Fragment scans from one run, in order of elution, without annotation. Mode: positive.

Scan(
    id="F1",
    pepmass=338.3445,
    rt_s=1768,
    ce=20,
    peak_list=[(338.3404,100)]
)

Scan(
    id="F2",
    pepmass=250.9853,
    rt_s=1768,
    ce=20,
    peak_list=[(196.9669,66),(223.9765,81),(241.9876,100),(250.9882,65)]
)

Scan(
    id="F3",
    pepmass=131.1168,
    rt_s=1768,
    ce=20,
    peak_list=[(73.0646,100),(86.0967,48)]
)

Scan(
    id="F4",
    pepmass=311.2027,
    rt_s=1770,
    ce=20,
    peak_list=[(91.0551,74),(311.2006,100)]
)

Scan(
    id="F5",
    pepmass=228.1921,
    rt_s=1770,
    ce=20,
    peak_list=[(67.0544,54),(81.0702,69),(83.0850,44),(89.0385,60),(95.0850,100),(109.1018,79),(185.0831,67)]
)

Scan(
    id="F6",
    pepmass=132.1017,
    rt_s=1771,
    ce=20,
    peak_list=[(73.0644,100)]
)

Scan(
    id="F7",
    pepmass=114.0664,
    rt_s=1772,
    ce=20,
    peak_list=[(114.0670,100)]
)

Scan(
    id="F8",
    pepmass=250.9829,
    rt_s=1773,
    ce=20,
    peak_list=[(196.9665,45),(223.9758,82),(241.9885,100),(250.9833,48)]
)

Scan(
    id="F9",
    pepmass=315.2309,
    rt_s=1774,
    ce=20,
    peak_list=[(91.0544,100),(315.2336,90)]
)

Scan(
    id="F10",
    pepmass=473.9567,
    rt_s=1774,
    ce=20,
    peak_list=[(464.9578,87),(473.9558,100)]
)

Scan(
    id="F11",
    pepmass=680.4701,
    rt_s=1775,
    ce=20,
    peak_list=[(607.3857,25),(663.4537,100),(664.4567,48)]
)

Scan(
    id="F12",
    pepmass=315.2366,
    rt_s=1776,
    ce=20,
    peak_list=[(91.0536,100),(297.2779,61)]
)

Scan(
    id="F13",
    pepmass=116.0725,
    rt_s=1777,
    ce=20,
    peak_list=[(72.0803,100)]
)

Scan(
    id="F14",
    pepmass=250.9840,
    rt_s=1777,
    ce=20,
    peak_list=[(196.9657,58),(223.9766,73),(241.9875,100),(250.9871,41)]
)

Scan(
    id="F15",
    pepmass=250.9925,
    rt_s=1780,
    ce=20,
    peak_list=[(196.9657,60),(223.9756,100),(241.9865,80)]
)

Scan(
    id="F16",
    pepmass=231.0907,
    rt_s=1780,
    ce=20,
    peak_list=[(89.0387,88),(116.0503,55),(185.0836,100)]
)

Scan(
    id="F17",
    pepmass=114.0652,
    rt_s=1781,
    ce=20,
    peak_list=[(114.0660,100)]
)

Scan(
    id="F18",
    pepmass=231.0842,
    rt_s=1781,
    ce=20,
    peak_list=[(89.0386,100),(185.0813,71)]
)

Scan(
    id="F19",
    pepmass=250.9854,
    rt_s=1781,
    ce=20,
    peak_list=[(196.9657,45),(223.9764,100),(241.9873,55),(250.9876,57)]
)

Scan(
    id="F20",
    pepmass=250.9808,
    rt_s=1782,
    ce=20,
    peak_list=[(196.9645,41),(223.9766,100),(241.9858,70)]
)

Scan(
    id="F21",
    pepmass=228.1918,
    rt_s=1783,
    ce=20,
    peak_list=[(67.0541,43),(83.0859,53),(89.0381,49),(95.0852,100),(109.1019,48),(185.0836,40)]
)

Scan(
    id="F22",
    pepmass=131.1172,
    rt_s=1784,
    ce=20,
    peak_list=[(73.0647,100),(86.0959,36)]
)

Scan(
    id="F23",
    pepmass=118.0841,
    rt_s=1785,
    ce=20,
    peak_list=[(72.0802,100)]
)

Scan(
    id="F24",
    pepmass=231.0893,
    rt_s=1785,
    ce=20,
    peak_list=[(89.0383,68),(185.0824,100)]
)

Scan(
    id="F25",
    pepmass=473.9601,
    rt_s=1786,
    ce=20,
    peak_list=[(473.9550,100)]
)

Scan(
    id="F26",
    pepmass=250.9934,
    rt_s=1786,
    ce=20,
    peak_list=[(196.9647,70),(223.9753,91),(241.9876,100)]
)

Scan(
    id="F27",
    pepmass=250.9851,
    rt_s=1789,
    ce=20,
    peak_list=[(196.9657,43),(223.9769,100),(241.9866,72)]
)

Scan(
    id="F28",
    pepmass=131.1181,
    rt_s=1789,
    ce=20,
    peak_list=[(73.0650,100),(86.0965,80)]
)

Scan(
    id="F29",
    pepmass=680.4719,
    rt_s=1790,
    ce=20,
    peak_list=[(607.3958,21),(663.4518,100),(664.4588,44)]
)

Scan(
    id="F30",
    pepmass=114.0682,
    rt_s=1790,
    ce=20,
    peak_list=[(70.0643,78),(114.0663,100)]
)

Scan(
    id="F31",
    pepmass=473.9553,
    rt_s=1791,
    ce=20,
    peak_list=[(464.9586,100)]
)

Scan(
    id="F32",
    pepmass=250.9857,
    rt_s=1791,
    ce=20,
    peak_list=[(196.9664,50),(223.9766,100),(241.9867,73),(250.9881,45)]
)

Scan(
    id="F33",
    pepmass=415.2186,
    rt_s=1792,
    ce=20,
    peak_list=[(119.0858,100)]
)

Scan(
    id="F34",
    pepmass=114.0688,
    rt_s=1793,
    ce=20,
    peak_list=[(70.0647,100)]
)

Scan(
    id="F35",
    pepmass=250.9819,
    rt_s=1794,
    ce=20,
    peak_list=[(196.9643,64),(223.9767,100),(241.9865,98)]
)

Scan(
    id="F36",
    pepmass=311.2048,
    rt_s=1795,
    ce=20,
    peak_list=[(91.0543,100)]
)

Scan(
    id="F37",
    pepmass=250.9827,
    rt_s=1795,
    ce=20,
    peak_list=[(196.9655,51),(223.9763,100),(241.9868,77)]
)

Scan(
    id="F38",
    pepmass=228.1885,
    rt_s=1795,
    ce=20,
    peak_list=[(67.0537,57),(81.0705,63),(89.0382,56),(95.0857,89),(109.1010,86),(185.0823,100)]
)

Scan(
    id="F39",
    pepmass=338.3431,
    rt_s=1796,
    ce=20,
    peak_list=[(90.0548,100)]
)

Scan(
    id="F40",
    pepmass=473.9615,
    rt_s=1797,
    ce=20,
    peak_list=[(473.9563,100)]
)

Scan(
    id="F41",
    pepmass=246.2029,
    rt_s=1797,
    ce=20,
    peak_list=[(246.2066,100)]
)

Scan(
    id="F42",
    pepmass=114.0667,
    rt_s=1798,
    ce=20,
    peak_list=[(114.0664,100)]
)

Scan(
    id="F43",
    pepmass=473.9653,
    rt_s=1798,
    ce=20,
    peak_list=[(473.9553,100)]
)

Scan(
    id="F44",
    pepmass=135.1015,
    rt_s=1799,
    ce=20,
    peak_list=[(73.0643,100)]
)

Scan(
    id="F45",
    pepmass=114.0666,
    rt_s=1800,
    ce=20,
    peak_list=[(114.0668,100)]
)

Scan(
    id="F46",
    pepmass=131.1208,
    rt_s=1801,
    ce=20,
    peak_list=[(73.0643,100)]
)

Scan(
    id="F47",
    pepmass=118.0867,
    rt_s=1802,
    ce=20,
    peak_list=[(72.0805,100)]
)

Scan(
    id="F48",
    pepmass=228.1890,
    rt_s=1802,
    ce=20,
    peak_list=[(81.0697,49),(89.0387,37),(95.0859,100),(109.1013,64),(185.0833,55)]
)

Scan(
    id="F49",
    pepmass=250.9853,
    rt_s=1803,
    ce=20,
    peak_list=[(196.9664,53),(223.9763,100),(241.9876,86),(250.9857,31)]
)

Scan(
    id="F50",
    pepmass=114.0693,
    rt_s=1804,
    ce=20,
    peak_list=[(114.0667,100)]
)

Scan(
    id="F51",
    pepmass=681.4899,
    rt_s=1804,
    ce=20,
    peak_list=[(607.3938,24),(663.4541,100),(664.4611,38),(665.4599,14)]
)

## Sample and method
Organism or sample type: Homo sapiens
Instrument: Bruker Impact II QqTOF
Sample: material: serum; clinical group: decompensated NAFLD-related cirrhosis; method: HILIC; SeQuant ZIC-pHILIC Column; Bruker Impact II QqTOF; chromatography: HILIC; SeQuant ZIC-pHILIC Column
Dataset: Cirrhosis-related metabolomics study
